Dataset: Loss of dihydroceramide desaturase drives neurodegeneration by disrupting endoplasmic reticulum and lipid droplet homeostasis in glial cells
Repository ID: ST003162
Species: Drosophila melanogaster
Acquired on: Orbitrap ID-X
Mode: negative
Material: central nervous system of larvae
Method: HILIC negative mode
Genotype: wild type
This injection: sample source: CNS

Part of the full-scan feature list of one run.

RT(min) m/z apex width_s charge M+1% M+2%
5.69 144.057 4.0e3 9 - - -
5.69 127.051 3.2e3 19 - - -
5.69 132.030 2.9e3 8 - - -
5.69 144.066 2.8e3 21 - - -
5.69 103.015 2.6e3 28 - - -
5.69 173.957 2.3e3 15 - - -
5.69 107.934 2.1e3 21 - - -
5.69 155.947 2.1e3 11 - - -
5.69 205.072 2.0e3 26 - - -
5.69 156.944 1.8e3 21 - - -
5.69 117.928 1.8e3 8 - - -
5.69 298.913 1.7e3 9 - - -
5.69 146.035 1.7e3 11 - - -
5.72 172.958 2.5e4 13 - - -
5.72 94.979 1.1e4 9 - - -
5.72 99.019 9.5e3 40 - - -
5.72 142.051 5.3e3 15 - - -
5.72 109.041 4.8e3 22 - - -
5.72 137.035 4.6e3 15 - - -
5.72 232.925 4.3e3 13 - - -
5.72 93.000 4.2e3 154 - - -
5.72 172.955 3.5e3 11 - - -
5.72 242.052 2.9e3 27 - - -
5.72 195.089 2.4e3 7 - - -
5.72 110.036 2.0e3 48 - - -
5.75 100.986 8.3e3 101 - - -
5.75 168.050 3.2e3 31 - - -
5.75 85.004 3.1e3 7 - - -
5.75 113.024 2.7e3 15 - - -
5.75 179.056 2.6e3 13 - - -
5.75 131.046 2.4e3 6 - - -
5.75 173.045 2.0e3 36 - - -
5.75 108.045 1.8e3 71 - - -
5.78 125.900 6.0e3 25 - - -
5.78 129.038 4.5e3 15 - - -
5.78 171.102 2.9e3 11 - - -
5.78 156.041 2.6e3 7 - - -
5.78 86.025 2.4e3 9 - - -
5.78 103.015 2.3e3 13 - - -
5.78 145.041 1.9e3 50 - - -
5.81 189.060 1.8e4 11 - - -
5.81 144.067 1.3e4 11 - - -
5.81 337.063 7.1e3 13 - - -
5.81 170.046 4.5e3 9 - - -
5.81 132.929 3.6e3 22 - - -
5.81 320.011 3.4e3 7 - - -
5.81 162.982 3.3e3 28 - - -
5.81 132.056 2.3e3 11 - - -
5.81 74.991 2.3e3 9 - - -
5.81 126.056 2.1e3 13 - - -
5.84 188.052 6.2e3 9 - - -
5.84 357.134 6.1e3 9 - - -
5.84 146.039 3.5e3 9 - - -
5.84 250.020 3.2e3 9 - - -
5.84 497.097 2.8e3 9 - - -
5.84 123.056 2.6e3 14 - - -
5.84 327.997 2.2e3 11 - - -
5.84 151.051 2.2e3 61 - - -
5.84 87.003 2.0e3 25 - - -
5.87 102.055 1.8e4 11 - - -
5.87 147.047 1.4e4 9 - - -
5.87 132.020 5.5e3 9 - - -
5.87 116.934 5.1e3 7 - - -
5.87 189.088 4.4e3 9 - - -
5.87 73.029 4.1e3 20 - - -
5.87 127.051 3.3e3 11 - - -
5.87 85.004 2.7e3 9 - - -
5.87 101.061 2.4e3 16 - - -
5.87 517.165 2.2e3 9 - - -
5.90 152.534 2.2e4 7 - - -
5.90 275.089 1.5e4 9 1 9 -
5.90 613.163 1.4e4 7 - - -
5.90 328.059 1.3e4 11 - - -
5.90 475.113 6.1e3 9 - - -
5.90 174.957 5.5e3 24 - - -
5.90 272.089 4.7e3 9 - - -
5.90 147.043 4.6e3 11 - - -
5.90 155.046 4.6e3 20 - - -
5.90 118.041 4.4e3 9 - - -
5.90 108.020 3.5e3 15 - - -
5.90 98.967 3.3e3 14 - - -
5.90 74.991 3.1e3 9 - - -
5.90 111.056 3.0e3 22 - - -
5.90 100.040 3.0e3 9 - - -
5.90 132.056 2.9e3 11 - - -
5.90 293.099 2.5e3 7 - - -
5.90 76.519 2.5e3 7 - - -
5.90 145.052 2.1e3 18 - - -
5.93 117.018 2.0e4 7 - - -
5.93 231.062 4.8e3 7 - - -
5.93 124.040 2.8e3 30 - - -
5.93 171.102 2.7e3 7 - - -
5.93 143.071 2.6e3 18 - - -
5.93 99.009 2.4e3 14 - - -
5.93 143.108 2.3e3 25 - - -
5.96 664.121 1.4e4 14 1 23 -
5.96 136.051 9.3e3 7 - - -
5.96 261.073 9.2e3 11 - - -
5.96 155.059 4.4e3 5 - - -
5.96 156.946 4.3e3 54 - - -
